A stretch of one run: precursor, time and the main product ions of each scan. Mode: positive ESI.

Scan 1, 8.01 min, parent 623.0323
125.966	4.0
269.922	6.2
289.930	7.1
329.947	4.5
331.942	10.2
349.953	4.0
351.952	8.5
373.955	3.7
393.964	17.4
395.962	3.9
413.969	10.4
415.964	9.5
455.983	16.5
457.981	4.9
475.990	14.0
477.986	34.4
540.004	77.2
541.007	9.5
558.015	23.7
623.031	100.0

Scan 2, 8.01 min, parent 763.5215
101.042	100.0
102.045	9.7
641.619	7.0
760.697	38.1
761.708	36.8

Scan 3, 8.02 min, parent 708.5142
281.120	4.3
311.287	4.3
433.379	4.2
439.197	16.1
440.195	5.8
495.262	64.0
496.262	23.5
497.265	4.6
551.325	100.0
552.330	34.3
553.334	10.2
607.393	90.2
608.394	46.8
609.394	7.7
663.454	58.7
664.459	26.6
665.459	5.9
687.479	5.4
705.500	4.1
705.665	6.2
706.713	10.6

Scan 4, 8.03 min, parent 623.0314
125.966	4.4
204.954	4.4
269.923	6.0
287.937	5.5
289.933	6.5
290.914	5.7
291.929	3.9
331.945	13.9
333.938	4.0
351.953	11.2
373.954	4.3
393.964	22.3
395.960	5.1
413.972	17.8
415.968	12.8
455.984	16.8
457.976	5.6
475.988	23.4
477.984	40.1
478.983	4.2
540.004	96.9
541.008	13.3
558.017	29.1
559.018	5.1
623.032	100.0

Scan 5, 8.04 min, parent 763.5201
101.042	100.0
641.622	10.3
760.704	30.9
761.706	19.6

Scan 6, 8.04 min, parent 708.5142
237.093	4.5
311.288	7.9
439.199	24.3
440.205	5.0
495.264	98.4
496.264	24.4
551.329	100.0
552.332	36.4
553.326	5.0
585.563	5.5
607.390	79.6
608.394	40.8
609.399	7.8
663.455	63.2
664.459	33.2
665.462	8.3
705.706	5.0
706.403	5.1
706.621	6.4
706.678	8.3
706.723	9.2

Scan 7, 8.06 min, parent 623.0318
204.954	5.3
269.923	5.6
289.931	8.4
290.916	4.9
291.927	5.9
311.938	4.1
331.943	11.2
333.940	4.4
351.950	7.9
353.949	4.6
373.957	5.4
391.971	4.7
393.965	25.0
413.967	8.5
415.969	12.1
455.984	17.5
457.979	5.2
475.990	19.9
477.986	37.6
540.004	100.0
541.005	8.5
558.014	30.3
623.031	92.6

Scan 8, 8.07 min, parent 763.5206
101.042	100.0
641.623	8.9
642.629	5.1
760.694	38.4
761.705	21.6

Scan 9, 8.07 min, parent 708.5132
179.048	6.2
195.082	5.6
235.115	5.2
237.096	7.0
311.284	7.7
439.199	26.8
495.264	98.6
496.267	24.3
497.269	7.8
551.329	81.2
552.331	31.8
553.337	7.4
607.390	100.0
608.395	53.6
609.397	7.2
663.452	60.7
664.461	29.3
665.463	11.9
705.374	7.1
705.450	5.1
705.687	9.1
706.367	6.1
706.551	4.7
706.720	13.8

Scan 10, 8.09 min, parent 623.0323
204.956	4.4
269.926	4.8
274.917	4.2
287.936	7.5
289.931	7.4
291.928	4.3
311.937	5.8
331.943	11.5
333.941	4.3
349.954	5.7
351.956	6.5
352.936	5.9
373.958	6.4
393.964	24.6
395.955	4.1
413.971	14.6
415.968	12.2
455.982	25.1
457.981	8.7
475.987	22.3
477.986	37.9
478.990	6.6
540.002	93.9
541.011	12.2
558.014	31.5
623.031	100.0

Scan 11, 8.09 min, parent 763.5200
101.042	100.0
641.623	9.8
760.700	28.3
761.705	25.5

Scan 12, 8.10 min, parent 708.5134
209.062	5.0
311.286	9.4
353.187	4.2
396.347	4.2
439.196	12.3
495.265	89.0
496.270	25.2
497.268	9.9
551.325	100.0
552.332	50.6
553.336	11.5
607.392	99.1
608.396	47.7
609.395	11.8
663.454	78.6
664.464	36.9
665.463	6.0
705.505	4.8
705.535	5.9
705.697	13.0
706.357	9.5
706.718	17.6

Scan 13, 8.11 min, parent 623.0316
125.965	5.3
269.921	3.8
289.932	7.7
290.916	4.6
331.946	10.4
333.938	5.5
351.950	8.7
353.946	4.9
373.955	4.5
393.964	21.3
413.969	11.3
415.966	16.8
455.981	20.2
457.978	4.3
475.991	16.7
477.986	37.8
540.004	91.4
541.006	10.5
558.017	24.9
623.032	100.0

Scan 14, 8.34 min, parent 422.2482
85.056	5.5
105.042	6.0
114.100	100.0
115.103	9.0
160.110	7.9
181.063	5.4
184.872	5.4
191.050	5.5
195.078	6.7
209.059	9.6
223.076	4.7
237.093	12.1
287.149	5.2
293.126	6.6
353.146	5.0
364.170	4.9
419.266	9.4
420.267	6.2

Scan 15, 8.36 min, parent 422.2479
100.082	12.5
105.042	4.2
114.100	100.0
115.101	5.6
123.015	6.3
177.069	5.0
179.049	4.2
197.062	6.3
209.059	4.8
223.077	4.9
237.089	6.0
251.078	5.0
251.109	4.3
279.110	4.1
307.142	4.1
363.172	5.5
419.271	5.7
420.202	4.1
420.269	6.5
422.251	23.3

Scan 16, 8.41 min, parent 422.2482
85.057	10.6
100.082	13.4
110.978	4.5
114.100	100.0
115.103	7.8
123.015	6.1
160.111	10.2
179.052	8.1
197.059	4.6
203.089	4.5
221.097	5.2
223.075	4.1
235.081	4.0
237.093	4.1
245.104	5.4
251.110	5.0
277.128	5.1
279.107	6.4
321.134	7.3
338.293	6.8
365.186	4.8
419.266	4.6
422.254	10.9

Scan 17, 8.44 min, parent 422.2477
100.083	5.2
114.101	100.0
115.105	7.0
123.014	6.8
160.114	4.8
179.049	4.7
184.962	4.2
193.066	4.4
221.096	4.0
363.171	5.0
365.190	4.2
405.219	4.5
419.268	5.4
420.268	5.0
420.308	4.5
422.243	16.8

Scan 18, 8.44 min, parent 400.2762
191.049	4.2
197.062	4.8
398.264	5.2
400.276	100.0

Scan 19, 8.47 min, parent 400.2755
101.044	3.3
123.015	8.3
400.274	100.0

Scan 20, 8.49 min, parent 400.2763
123.019	7.6
137.035	4.1
197.059	5.3
400.275	100.0

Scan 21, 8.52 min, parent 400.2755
123.014	6.2
209.061	3.8
398.254	3.9
400.275	100.0

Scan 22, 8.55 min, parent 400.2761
90.948	4.9
123.016	9.2
197.060	5.1
398.286	7.9
400.274	100.0

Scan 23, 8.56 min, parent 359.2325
105.042	4.4
357.179	5.1
359.232	100.0

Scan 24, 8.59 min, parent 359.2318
357.199	5.5
359.230	100.0

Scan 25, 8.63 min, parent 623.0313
269.924	5.7
287.935	6.3
289.930	7.4
290.911	4.6
331.944	10.2
333.938	5.5
351.949	12.3
353.949	5.6
373.954	6.9
391.971	4.8
393.964	23.7
413.974	15.4
414.972	5.2
415.965	11.8
455.982	26.8
457.984	4.8
475.990	22.1
477.987	41.6
478.991	5.2
540.004	100.0
541.004	10.9
558.015	34.6
620.390	5.4
623.030	97.4

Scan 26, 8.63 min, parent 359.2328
359.185	5.0
359.231	100.0

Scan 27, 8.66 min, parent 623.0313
125.966	4.7
239.071	4.2
289.932	5.4
290.917	7.6
331.945	8.7
333.945	5.8
351.954	11.3
373.956	5.8
393.965	28.2
395.960	4.4
413.972	11.2
415.971	12.5
455.986	16.4
457.982	8.8
475.991	27.4
477.984	29.1
540.004	100.0
541.008	10.0
558.014	33.2
620.386	6.2
621.389	4.2
623.031	99.5

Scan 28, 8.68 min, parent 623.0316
125.966	5.2
239.074	5.3
269.923	5.1
287.939	6.3
289.931	5.6
290.915	5.1
292.916	4.8
329.947	5.2
331.943	12.2
333.937	5.3
351.951	7.8
353.949	5.6
373.958	4.6
391.971	3.9
393.963	17.8
395.961	4.7
413.971	15.9
415.967	12.7
455.981	11.6
457.981	8.5
475.990	24.0
477.984	32.9
478.985	3.7
540.004	92.2
541.003	10.0
558.013	30.3
620.390	4.4
623.030	100.0

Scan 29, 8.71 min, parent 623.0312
125.966	6.1
248.966	4.9
267.928	4.7
269.924	5.2
274.919	7.0
287.938	4.0
289.929	9.2
292.911	5.1
310.985	3.9
311.937	4.5
331.946	13.3
351.954	11.4
353.946	4.8
373.961	4.7
393.964	25.1
413.969	12.1
414.956	3.9
415.967	11.8
455.983	22.4
457.982	8.2
475.990	26.0
477.986	37.3
478.989	4.0
540.003	95.1
541.005	15.9
558.014	37.9
559.013	6.0
620.393	4.3
621.406	4.5
623.033	100.0

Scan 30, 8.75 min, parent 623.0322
289.932	7.7
309.939	4.1
331.942	11.7
333.946	5.2
351.948	9.1
353.944	4.1
393.963	17.8
413.969	12.3
415.967	12.0
455.985	17.5
457.981	6.5
475.989	18.4
477.987	30.4
540.004	100.0
541.005	13.5
558.013	29.4
620.386	5.5
623.033	97.4

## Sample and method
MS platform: impact HD
Run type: pooled QC
Data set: Moorena bouillonii extracts
Tags: Cyanobacterium, Moorena bouillonii
